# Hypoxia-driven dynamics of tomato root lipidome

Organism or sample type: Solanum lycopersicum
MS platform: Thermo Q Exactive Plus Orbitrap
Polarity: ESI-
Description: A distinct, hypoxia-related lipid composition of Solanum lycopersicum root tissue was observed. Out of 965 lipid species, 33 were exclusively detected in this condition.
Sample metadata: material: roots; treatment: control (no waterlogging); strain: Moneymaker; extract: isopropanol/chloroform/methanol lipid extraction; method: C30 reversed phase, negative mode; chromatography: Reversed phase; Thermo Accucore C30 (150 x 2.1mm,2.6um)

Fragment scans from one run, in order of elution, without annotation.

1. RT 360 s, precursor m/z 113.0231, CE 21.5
68.9942 / 999

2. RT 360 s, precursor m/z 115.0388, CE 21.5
68.9942 / 54,
97.9298 / 92,
99.9243 / 999

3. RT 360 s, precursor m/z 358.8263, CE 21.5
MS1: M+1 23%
63.0166 / 60,
71.0511 / 62,
71.0569 / 225,
71.0606 / 128,
165.8975 / 50,
199.8504 / 999,
221.8565 / 55,
240.0383 / 61,
241.0274 / 57

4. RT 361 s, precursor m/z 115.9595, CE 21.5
99.9243 / 999,
115.9588 / 54

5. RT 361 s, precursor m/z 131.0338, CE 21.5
59.0123 / 38,
71.0384 / 85,
71.0426 / 55,
85.0641 / 89,
87.0438 / 175,
98.9376 / 103,
99.9243 / 328,
107.9043 / 26,
113.9249 / 999,
131.0336 / 86

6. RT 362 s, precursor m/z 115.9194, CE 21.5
99.9244 / 112,
115.9193 / 999

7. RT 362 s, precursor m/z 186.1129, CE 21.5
99.9243 / 93,
116.9273 / 50,
125.0960 / 608,
130.8519 / 51,
142.8979 / 69,
158.8921 / 100,
186.1127 / 999

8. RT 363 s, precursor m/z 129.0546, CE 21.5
70.0339 / 999,
83.0488 / 119,
84.9374 / 119,
84.9834 / 207,
85.0280 / 190,
99.9244 / 720,
129.0542 / 207

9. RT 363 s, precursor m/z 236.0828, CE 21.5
68.0156 / 106,
87.9237 / 171,
91.9298 / 139,
103.9187 / 478,
137.9121 / 99,
145.9304 / 144,
174.0101 / 207,
176.0241 / 751,
178.0401 / 999,
190.9276 / 219,
236.0829 / 321

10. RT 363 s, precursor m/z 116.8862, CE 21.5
99.9243 / 999,
100.9244 / 131

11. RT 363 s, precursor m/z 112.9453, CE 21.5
68.9943 / 999

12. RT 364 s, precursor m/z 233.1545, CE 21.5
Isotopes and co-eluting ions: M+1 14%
83.0487 / 12,
188.9426 / 11,
233.1543 / 999

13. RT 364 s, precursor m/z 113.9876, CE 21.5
53.0340 / 35,
68.9942 / 999,
69.9976 / 794,
97.9299 / 725,
113.9876 / 113

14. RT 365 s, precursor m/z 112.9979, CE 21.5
68.9943 / 999

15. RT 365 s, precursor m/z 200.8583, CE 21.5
99.9243 / 92,
200.8586 / 999

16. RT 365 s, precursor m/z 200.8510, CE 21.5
99.9243 / 999

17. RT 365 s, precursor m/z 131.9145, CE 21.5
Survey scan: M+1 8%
99.9243 / 83,
100.9322 / 57,
115.9194 / 999

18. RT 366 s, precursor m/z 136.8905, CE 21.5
69.8820 / 65,
69.8863 / 70,
93.0332 / 88,
127.0466 / 15,
136.8905 / 999

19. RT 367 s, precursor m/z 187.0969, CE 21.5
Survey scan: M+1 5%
59.0124 / 28,
97.9300 / 39,
99.9244 / 31,
113.9253 / 62,
115.9195 / 28,
116.9271 / 29,
125.0959 / 543,
126.0991 / 32,
142.8969 / 68,
143.8980 / 63,
152.0921 / 22,
158.8925 / 75,
159.8930 / 82,
187.0968 / 999

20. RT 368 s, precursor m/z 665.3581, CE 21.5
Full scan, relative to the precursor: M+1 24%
73.9304 / 57,
158.9750 / 38,
306.0642 / 27,
465.1752 / 51,
576.1512 / 30,
599.6208 / 27,
665.3578 / 999

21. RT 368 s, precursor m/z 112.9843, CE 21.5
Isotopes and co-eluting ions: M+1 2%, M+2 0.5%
68.9943 / 999,
70.4271 / 17,
112.9842 / 95

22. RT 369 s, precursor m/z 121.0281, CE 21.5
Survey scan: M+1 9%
100.9250 / 32,
121.0282 / 999

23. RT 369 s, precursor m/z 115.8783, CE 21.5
70.3836 / 143,
99.9244 / 999,
115.8797 / 66

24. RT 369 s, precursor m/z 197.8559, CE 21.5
69.7698 / 113,
69.7741 / 72,
78.7531 / 14,
83.8293 / 17,
97.9301 / 22,
99.9244 / 27,
103.7669 / 15,
197.8559 / 999

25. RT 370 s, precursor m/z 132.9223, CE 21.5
71.0526 / 16,
100.9321 / 95,
115.9194 / 999,
116.9196 / 51,
132.9222 / 197

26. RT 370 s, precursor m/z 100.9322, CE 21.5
99.9243 / 260,
100.9246 / 269,
100.9321 / 999,
100.9649 / 7

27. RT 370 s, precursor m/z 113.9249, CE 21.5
64.0877 / 6,
68.9942 / 133,
69.9976 / 131,
97.9298 / 102,
113.9249 / 999

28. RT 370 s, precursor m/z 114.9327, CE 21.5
59.0123 / 10,
68.9942 / 74,
71.0487 / 11,
97.9299 / 113,
99.9243 / 822,
114.9327 / 999

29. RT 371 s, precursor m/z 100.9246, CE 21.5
99.9243 / 313,
100.8981 / 8,
100.9246 / 286,
100.9321 / 999

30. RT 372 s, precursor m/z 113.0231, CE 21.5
68.9943 / 999

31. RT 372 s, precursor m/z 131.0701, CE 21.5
61.9924 / 24,
85.0644 / 35,
87.0435 / 158,
98.9380 / 51,
99.9244 / 329,
113.9249 / 999,
131.0701 / 105

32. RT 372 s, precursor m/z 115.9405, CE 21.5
71.0560 / 76,
99.9244 / 999

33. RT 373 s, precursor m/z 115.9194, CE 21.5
99.9243 / 123,
115.9194 / 999

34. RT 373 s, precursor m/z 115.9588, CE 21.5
99.9243 / 999

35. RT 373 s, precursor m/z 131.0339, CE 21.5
71.0403 / 142,
75.0421 / 34,
79.1088 / 27,
85.0645 / 44,
87.0437 / 223,
98.9374 / 56,
99.9244 / 330,
113.9249 / 999,
131.0336 / 92

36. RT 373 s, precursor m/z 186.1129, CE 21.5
99.9239 / 47,
125.0958 / 617,
142.8972 / 66,
158.8920 / 118,
186.1126 / 999

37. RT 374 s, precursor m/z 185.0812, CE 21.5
71.0550 / 403,
71.0596 / 267,
71.0628 / 210,
99.9243 / 393,
117.9272 / 172,
125.0958 / 208,
138.8899 / 151,
140.0520 / 125,
140.8989 / 450,
141.0910 / 999,
156.8936 / 583,
185.0812 / 998

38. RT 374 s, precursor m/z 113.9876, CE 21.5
68.9943 / 999,
69.9976 / 993,
89.9358 / 36,
97.9299 / 780,
113.9873 / 215

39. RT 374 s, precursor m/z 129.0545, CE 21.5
84.9836 / 394,
85.0280 / 464,
97.9297 / 177,
99.9244 / 999,
129.0544 / 306

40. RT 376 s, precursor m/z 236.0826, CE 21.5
91.0917 / 100,
91.9301 / 289,
103.9190 / 403,
111.0964 / 120,
145.9299 / 163,
155.0683 / 109,
174.0090 / 114,
176.0247 / 730,
178.0403 / 999,
190.9285 / 145,
236.0830 / 301
